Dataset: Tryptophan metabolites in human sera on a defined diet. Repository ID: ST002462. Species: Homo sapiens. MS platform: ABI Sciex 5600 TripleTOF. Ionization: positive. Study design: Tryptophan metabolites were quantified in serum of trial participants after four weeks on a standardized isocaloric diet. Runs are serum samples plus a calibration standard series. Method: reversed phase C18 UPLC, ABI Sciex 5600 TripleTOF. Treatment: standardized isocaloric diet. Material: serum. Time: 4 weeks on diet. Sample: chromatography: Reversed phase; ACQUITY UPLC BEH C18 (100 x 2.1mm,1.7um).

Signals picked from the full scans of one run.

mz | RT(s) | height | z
340.322 | 849 | 1.3e2 | -
277.209 | 851 | 2.7e2 | -
465.410 | 853 | 3.7e2 | -
356.272 | 853 | 3.5e2 | -
257.254 | 853 | 1.1e2 | -
461.340 | 856 | 5.8e2 | -
313.269 | 856 | 5.3e2 | -
388.289 | 856 | 4.7e2 | -
447.398 | 856 | 4.4e2 | -
52.021 | 856 | 3.8e2 | -
421.842 | 856 | 3.4e2 | 2
357.302 | 856 | 2.7e2 | -
293.239 | 856 | 2.7e2 | -
476.018 | 856 | 2.6e2 | -
282.280 | 856 | 2.4e2 | -
269.238 | 856 | 2.3e2 | -
461.675 | 856 | 2.1e2 | -
409.327 | 856 | 1.9e2 | -
227.224 | 856 | 1.5e2 | -
405.342 | 856 | 1.3e2 | -
242.309 | 856 | 6.6e1 | -
323.249 | 856 | 6.1e1 | -
245.252 | 858 | 6.0e2 | -
214.202 | 858 | 5.0e2 | -
353.268 | 858 | 4.0e2 | -
407.284 | 858 | 3.4e2 | -
444.384 | 858 | 3.3e2 | -
423.822 | 858 | 2.9e2 | -
413.830 | 858 | 2.7e2 | -
371.202 | 858 | 2.5e2 | -
378.364 | 858 | 2.3e2 | -
337.203 | 858 | 1.4e2 | -
380.322 | 858 | 1.3e2 | -
383.359 | 858 | 1.2e2 | -
295.181 | 858 | 9.6e1 | -
477.374 | 860 | 5.0e2 | -
55.045 | 860 | 3.4e2 | -
337.272 | 860 | 2.4e2 | -
184.188 | 860 | 2.3e2 | -
400.323 | 860 | 1.4e2 | -
